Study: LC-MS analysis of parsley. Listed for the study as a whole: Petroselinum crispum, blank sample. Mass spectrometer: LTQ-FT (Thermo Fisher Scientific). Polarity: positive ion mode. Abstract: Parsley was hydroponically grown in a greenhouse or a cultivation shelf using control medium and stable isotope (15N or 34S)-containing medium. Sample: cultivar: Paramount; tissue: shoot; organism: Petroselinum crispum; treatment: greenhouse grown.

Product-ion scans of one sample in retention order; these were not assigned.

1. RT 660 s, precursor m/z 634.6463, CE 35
1. mz: 550.433 abundance: 100
2. mz: 548.456 abundance: 12
3. mz: 382.797 abundance: 5
4. mz: 592.605 abundance: 5

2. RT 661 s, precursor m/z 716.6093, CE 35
1. mz: 632.418 abundance: 100
2. mz: 548.520 abundance: 15

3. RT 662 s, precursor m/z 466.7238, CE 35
1. mz: 382.727 abundance: 100
2. mz: 380.823 abundance: 20

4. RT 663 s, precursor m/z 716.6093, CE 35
1. mz: 632.341 abundance: 100
2. mz: 548.647 abundance: 14

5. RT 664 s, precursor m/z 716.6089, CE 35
1. mz: 632.402 abundance: 100
2. mz: 548.508 abundance: 16

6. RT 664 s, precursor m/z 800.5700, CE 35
1. mz: 716.336 abundance: 100
2. mz: 632.383 abundance: 49
3. mz: 548.599 abundance: 7

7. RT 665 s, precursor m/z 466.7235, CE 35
1. mz: 382.671 abundance: 100
2. mz: 380.721 abundance: 16

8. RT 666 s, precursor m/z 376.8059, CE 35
1. mz: 290.838 abundance: 100
2. mz: 317.104 abundance: 56
3. mz: 358.932 abundance: 18
4. mz: 224.095 abundance: 15
5. mz: 332.228 abundance: 11
6. mz: 238.981 abundance: 9
7. mz: 207.088 abundance: 8
8. mz: 340.836 abundance: 8
9. mz: 293.318 abundance: 7
10. mz: 129.090 abundance: 6
11. mz: 227.741 abundance: 6
12. mz: 275.187 abundance: 5

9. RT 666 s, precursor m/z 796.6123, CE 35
1. mz: 544.587 abundance: 100
2. mz: 712.203 abundance: 98
3. mz: 628.272 abundance: 52
4. mz: 542.441 abundance: 46
5. mz: 460.464 abundance: 16
6. mz: 543.845 abundance: 14
7. mz: 458.720 abundance: 12
8. mz: 626.260 abundance: 12
9. mz: 710.089 abundance: 11
10. mz: 290.835 abundance: 5

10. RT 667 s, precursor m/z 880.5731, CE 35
1. mz: 796.168 abundance: 100
2. mz: 544.566 abundance: 78
3. mz: 712.366 abundance: 60
4. mz: 628.305 abundance: 40
5. mz: 542.492 abundance: 35
6. mz: 458.441 abundance: 17
7. mz: 794.152 abundance: 13
8. mz: 711.587 abundance: 10
9. mz: 795.492 abundance: 9
10. mz: 460.755 abundance: 9
11. mz: 626.352 abundance: 8
12. mz: 710.555 abundance: 7
13. mz: 460.076 abundance: 6
14. mz: 838.205 abundance: 4

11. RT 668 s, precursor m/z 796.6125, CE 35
1. mz: 544.435 abundance: 100
2. mz: 712.261 abundance: 82
3. mz: 628.341 abundance: 37
4. mz: 542.441 abundance: 35
5. mz: 458.398 abundance: 12
6. mz: 710.295 abundance: 11
7. mz: 626.242 abundance: 11
8. mz: 627.632 abundance: 9
9. mz: 711.289 abundance: 6

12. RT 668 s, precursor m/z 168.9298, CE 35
1. mz: 122.757 abundance: 100
2. mz: 110.823 abundance: 77
3. mz: 124.939 abundance: 70
4. mz: 145.922 abundance: 42
5. mz: 84.817 abundance: 41
6. mz: 151.919 abundance: 16

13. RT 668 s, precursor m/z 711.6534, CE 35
1. mz: 626.611 abundance: 100
2. mz: 627.811 abundance: 33
3. mz: 664.493 abundance: 17
4. mz: 625.159 abundance: 14
5. mz: 542.819 abundance: 13
6. mz: 543.821 abundance: 11
7. mz: 458.500 abundance: 9
8. mz: 541.943 abundance: 9
9. mz: 650.531 abundance: 7
10. mz: 413.238 abundance: 7
11. mz: 502.294 abundance: 6
12. mz: 410.905 abundance: 5
13. mz: 646.770 abundance: 5
14. mz: 459.339 abundance: 5

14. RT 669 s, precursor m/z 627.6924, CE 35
1. mz: 543.737 abundance: 100
2. mz: 464.777 abundance: 29
3. mz: 543.131 abundance: 22
4. mz: 542.490 abundance: 20
5. mz: 459.365 abundance: 9
6. mz: 541.735 abundance: 9
7. mz: 460.105 abundance: 7
8. mz: 491.029 abundance: 5
9. mz: 516.773 abundance: 4

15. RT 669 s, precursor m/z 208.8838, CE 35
1. mz: 124.779 abundance: 100
2. mz: 122.896 abundance: 53

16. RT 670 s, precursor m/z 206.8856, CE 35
1. mz: 122.792 abundance: 100

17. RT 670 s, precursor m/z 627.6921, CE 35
1. mz: 543.262 abundance: 100
2. mz: 543.925 abundance: 34
3. mz: 465.039 abundance: 19
4. mz: 567.798 abundance: 15
5. mz: 520.542 abundance: 13
6. mz: 581.716 abundance: 8
7. mz: 458.053 abundance: 6
8. mz: 491.446 abundance: 5
9. mz: 521.536 abundance: 5

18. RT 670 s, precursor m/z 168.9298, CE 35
1. mz: 122.919 abundance: 100
2. mz: 128.017 abundance: 36
3. mz: 125.073 abundance: 27
4. mz: 140.985 abundance: 27
5. mz: 126.983 abundance: 25
6. mz: 138.048 abundance: 15

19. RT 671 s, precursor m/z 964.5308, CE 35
1. mz: 879.883 abundance: 100
2. mz: 796.432 abundance: 62
3. mz: 880.582 abundance: 60
4. mz: 918.817 abundance: 18
5. mz: 628.537 abundance: 8

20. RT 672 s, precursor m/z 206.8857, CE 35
1. mz: 122.779 abundance: 100

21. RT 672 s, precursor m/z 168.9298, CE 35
1. mz: 84.884 abundance: 100
2. mz: 126.990 abundance: 79
3. mz: 112.898 abundance: 72
4. mz: 141.147 abundance: 63
5. mz: 151.038 abundance: 50
6. mz: 127.975 abundance: 42

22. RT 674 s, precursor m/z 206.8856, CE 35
1. mz: 122.839 abundance: 100

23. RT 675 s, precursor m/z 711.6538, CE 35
1. mz: 626.215 abundance: 100
2. mz: 627.736 abundance: 78
3. mz: 626.903 abundance: 77
4. mz: 542.641 abundance: 37
5. mz: 604.285 abundance: 30
6. mz: 539.987 abundance: 16
7. mz: 543.877 abundance: 12
8. mz: 541.965 abundance: 12
9. mz: 350.832 abundance: 11
10. mz: 664.473 abundance: 10
11. mz: 528.982 abundance: 9
12. mz: 574.145 abundance: 7
13. mz: 624.714 abundance: 6
14. mz: 292.949 abundance: 6

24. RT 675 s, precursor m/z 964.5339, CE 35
1. mz: 796.069 abundance: 100
2. mz: 879.953 abundance: 90
3. mz: 712.589 abundance: 54
4. mz: 880.750 abundance: 45
5. mz: 796.899 abundance: 38
6. mz: 458.819 abundance: 33
7. mz: 544.276 abundance: 32
8. mz: 543.228 abundance: 19
9. mz: 292.775 abundance: 12

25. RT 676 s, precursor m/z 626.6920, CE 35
1. mz: 542.468 abundance: 100
2. mz: 458.497 abundance: 17
3. mz: 541.860 abundance: 10

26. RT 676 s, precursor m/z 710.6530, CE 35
1. mz: 625.799 abundance: 100
2. mz: 542.595 abundance: 55
3. mz: 541.989 abundance: 21
4. mz: 626.784 abundance: 19
5. mz: 458.464 abundance: 16
6. mz: 623.838 abundance: 15
7. mz: 604.408 abundance: 9
8. mz: 539.835 abundance: 7

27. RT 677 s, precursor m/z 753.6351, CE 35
1. mz: 669.834 abundance: 100
2. mz: 668.875 abundance: 49
3. mz: 666.363 abundance: 46
4. mz: 526.936 abundance: 40
5. mz: 634.228 abundance: 29
6. mz: 729.628 abundance: 21
7. mz: 668.058 abundance: 19
8. mz: 544.958 abundance: 14
9. mz: 419.092 abundance: 12
10. mz: 706.719 abundance: 11
11. mz: 417.989 abundance: 11
12. mz: 462.817 abundance: 10
13. mz: 614.380 abundance: 10
14. mz: 572.842 abundance: 10

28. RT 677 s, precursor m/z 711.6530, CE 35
1. mz: 626.791 abundance: 100
2. mz: 627.780 abundance: 91
3. mz: 542.848 abundance: 68
4. mz: 604.332 abundance: 53
5. mz: 543.710 abundance: 40
6. mz: 625.963 abundance: 39
7. mz: 650.676 abundance: 25
8. mz: 625.048 abundance: 20
9. mz: 688.404 abundance: 15
10. mz: 590.674 abundance: 13
11. mz: 646.540 abundance: 10
12. mz: 663.701 abundance: 6
13. mz: 603.386 abundance: 5
14. mz: 459.664 abundance: 5

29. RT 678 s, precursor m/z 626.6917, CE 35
1. mz: 542.489 abundance: 100
2. mz: 458.536 abundance: 18

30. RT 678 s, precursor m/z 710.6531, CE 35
1. mz: 625.774 abundance: 100
2. mz: 542.423 abundance: 87
3. mz: 626.668 abundance: 18
4. mz: 623.707 abundance: 14
5. mz: 541.727 abundance: 9
6. mz: 458.291 abundance: 8
7. mz: 664.445 abundance: 8
8. mz: 624.749 abundance: 7
9. mz: 539.838 abundance: 6
10. mz: 458.897 abundance: 6

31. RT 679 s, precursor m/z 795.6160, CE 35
1. mz: 543.664 abundance: 100
2. mz: 710.703 abundance: 46
3. mz: 542.552 abundance: 45
4. mz: 711.364 abundance: 41
5. mz: 627.489 abundance: 28
6. mz: 458.536 abundance: 20
7. mz: 459.454 abundance: 19
8. mz: 626.217 abundance: 19
9. mz: 749.600 abundance: 6

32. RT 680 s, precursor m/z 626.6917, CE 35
1. mz: 542.422 abundance: 100
2. mz: 458.507 abundance: 16

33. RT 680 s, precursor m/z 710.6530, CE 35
1. mz: 542.338 abundance: 100
2. mz: 625.830 abundance: 91
3. mz: 626.607 abundance: 43
4. mz: 458.508 abundance: 25
5. mz: 623.815 abundance: 23
6. mz: 664.432 abundance: 13
7. mz: 624.881 abundance: 12
8. mz: 539.997 abundance: 6
9. mz: 604.590 abundance: 6
10. mz: 693.679 abundance: 5
11. mz: 668.610 abundance: 4

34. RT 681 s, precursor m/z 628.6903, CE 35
1. mz: 544.499 abundance: 100
2. mz: 582.665 abundance: 17
3. mz: 460.671 abundance: 10
4. mz: 542.306 abundance: 10

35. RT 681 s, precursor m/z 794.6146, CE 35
1. mz: 542.493 abundance: 100
2. mz: 710.294 abundance: 62
3. mz: 626.265 abundance: 43
4. mz: 458.482 abundance: 20
5. mz: 748.444 abundance: 10
6. mz: 709.552 abundance: 4

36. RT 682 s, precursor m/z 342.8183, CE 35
1. mz: 324.088 abundance: 100
2. mz: 296.116 abundance: 5

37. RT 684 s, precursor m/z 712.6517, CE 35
1. mz: 544.746 abundance: 100
2. mz: 628.621 abundance: 78
3. mz: 627.986 abundance: 62
4. mz: 544.137 abundance: 47
5. mz: 458.522 abundance: 38
6. mz: 666.297 abundance: 25
7. mz: 460.687 abundance: 17
8. mz: 688.468 abundance: 16
9. mz: 542.555 abundance: 15
10. mz: 290.906 abundance: 11
11. mz: 543.156 abundance: 9
12. mz: 626.499 abundance: 4

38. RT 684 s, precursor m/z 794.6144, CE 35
1. mz: 542.418 abundance: 100
2. mz: 710.286 abundance: 53
3. mz: 626.335 abundance: 39
4. mz: 458.467 abundance: 17
5. mz: 709.596 abundance: 11
6. mz: 290.748 abundance: 4
7. mz: 748.487 abundance: 4

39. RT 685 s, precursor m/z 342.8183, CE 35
1. mz: 324.183 abundance: 100
2. mz: 296.164 abundance: 6
3. mz: 258.921 abundance: 5

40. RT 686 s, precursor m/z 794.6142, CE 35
1. mz: 542.468 abundance: 100
2. mz: 710.351 abundance: 52
3. mz: 626.348 abundance: 36
4. mz: 709.605 abundance: 11
5. mz: 625.711 abundance: 6
6. mz: 290.825 abundance: 5

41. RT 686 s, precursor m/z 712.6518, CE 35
1. mz: 628.477 abundance: 100
2. mz: 542.423 abundance: 46
3. mz: 544.457 abundance: 38
4. mz: 627.531 abundance: 32
5. mz: 543.763 abundance: 22
6. mz: 460.329 abundance: 16
7. mz: 625.710 abundance: 10
8. mz: 458.420 abundance: 9
9. mz: 694.890 abundance: 6
10. mz: 207.036 abundance: 5
11. mz: 382.917 abundance: 4

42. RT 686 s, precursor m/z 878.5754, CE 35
1. mz: 542.608 abundance: 100
2. mz: 794.174 abundance: 90
3. mz: 710.151 abundance: 88
4. mz: 626.485 abundance: 35
5. mz: 793.424 abundance: 15
6. mz: 541.937 abundance: 10
7. mz: 625.827 abundance: 8
8. mz: 290.789 abundance: 6

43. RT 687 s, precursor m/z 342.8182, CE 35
1. mz: 324.160 abundance: 100
2. mz: 258.873 abundance: 6
3. mz: 296.161 abundance: 5

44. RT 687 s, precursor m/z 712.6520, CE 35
1. mz: 544.513 abundance: 100
2. mz: 628.572 abundance: 30
3. mz: 627.901 abundance: 26
4. mz: 542.521 abundance: 25
5. mz: 460.665 abundance: 15
6. mz: 666.810 abundance: 6
7. mz: 626.383 abundance: 5
8. mz: 458.396 abundance: 5

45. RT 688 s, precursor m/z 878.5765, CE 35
1. mz: 542.493 abundance: 100
2. mz: 710.321 abundance: 72
3. mz: 794.397 abundance: 61
4. mz: 626.430 abundance: 33
5. mz: 793.765 abundance: 31
6. mz: 709.470 abundance: 7
7. mz: 625.758 abundance: 6
8. mz: 290.865 abundance: 5

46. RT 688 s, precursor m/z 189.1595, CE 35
1. mz: 129.968 abundance: 100
2. mz: 59.893 abundance: 19
3. mz: 83.920 abundance: 7

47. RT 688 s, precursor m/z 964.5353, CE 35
1. mz: 542.602 abundance: 100
2. mz: 628.433 abundance: 34
3. mz: 804.599 abundance: 34
4. mz: 917.910 abundance: 31
5. mz: 880.175 abundance: 31

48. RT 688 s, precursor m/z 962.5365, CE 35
1. mz: 542.694 abundance: 100
2. mz: 877.739 abundance: 69
3. mz: 793.968 abundance: 57
4. mz: 878.367 abundance: 45
5. mz: 626.367 abundance: 11

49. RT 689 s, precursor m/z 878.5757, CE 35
1. mz: 542.378 abundance: 100
2. mz: 794.286 abundance: 79
3. mz: 710.306 abundance: 68
4. mz: 626.366 abundance: 35
5. mz: 709.693 abundance: 18
6. mz: 793.515 abundance: 17
7. mz: 290.762 abundance: 7

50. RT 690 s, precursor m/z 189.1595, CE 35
1. mz: 129.932 abundance: 100
2. mz: 59.930 abundance: 20
3. mz: 84.014 abundance: 7

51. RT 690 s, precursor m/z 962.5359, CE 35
1. mz: 877.597 abundance: 100
2. mz: 793.982 abundance: 100
3. mz: 878.520 abundance: 63
4. mz: 542.629 abundance: 48
5. mz: 710.080 abundance: 24
6. mz: 816.407 abundance: 10
7. mz: 626.541 abundance: 10

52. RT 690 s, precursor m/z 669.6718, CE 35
1. mz: 595.117 abundance: 100
2. mz: 585.664 abundance: 95
3. mz: 457.990 abundance: 12
4. mz: 622.867 abundance: 12
5. mz: 516.772 abundance: 10
6. mz: 500.895 abundance: 7
7. mz: 250.914 abundance: 7
8. mz: 584.147 abundance: 6
9. mz: 500.058 abundance: 4

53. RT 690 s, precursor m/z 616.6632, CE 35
1. mz: 532.324 abundance: 100
2. mz: 569.956 abundance: 7
3. mz: 367.062 abundance: 6
4. mz: 533.054 abundance: 6
5. mz: 570.670 abundance: 5

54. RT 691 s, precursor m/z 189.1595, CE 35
1. mz: 129.965 abundance: 100
2. mz: 59.916 abundance: 21
3. mz: 83.965 abundance: 7

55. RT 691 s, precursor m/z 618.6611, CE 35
1. mz: 534.443 abundance: 100
2. mz: 450.467 abundance: 14
3. mz: 572.565 abundance: 4
4. mz: 532.153 abundance: 4

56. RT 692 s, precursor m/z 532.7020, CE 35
1. mz: 448.482 abundance: 100
2. mz: 280.858 abundance: 5
3. mz: 364.709 abundance: 4

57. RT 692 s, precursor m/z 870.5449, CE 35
1. mz: 786.416 abundance: 100
2. mz: 702.264 abundance: 61
3. mz: 618.317 abundance: 30
4. mz: 534.597 abundance: 25
5. mz: 785.719 abundance: 24
6. mz: 532.379 abundance: 12
7. mz: 700.274 abundance: 10
8. mz: 784.178 abundance: 9
9. mz: 616.317 abundance: 8
10. mz: 544.374 abundance: 6
11. mz: 701.537 abundance: 6
12. mz: 533.993 abundance: 5

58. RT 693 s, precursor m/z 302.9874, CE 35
1. mz: 218.862 abundance: 100
2. mz: 231.121 abundance: 96
3. mz: 122.840 abundance: 57
4. mz: 285.101 abundance: 13
5. mz: 286.075 abundance: 10
6. mz: 226.881 abundance: 8
7. mz: 232.080 abundance: 7
8. mz: 175.017 abundance: 4

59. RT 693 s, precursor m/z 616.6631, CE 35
1. mz: 532.686 abundance: 100
2. mz: 532.042 abundance: 22
3. mz: 570.201 abundance: 12
4. mz: 448.801 abundance: 4

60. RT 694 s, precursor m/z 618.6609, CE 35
1. mz: 534.675 abundance: 100
2. mz: 572.476 abundance: 28
3. mz: 533.911 abundance: 24
4. mz: 532.869 abundance: 8
5. mz: 586.296 abundance: 5
6. mz: 442.973 abundance: 4
7. mz: 600.366 abundance: 4
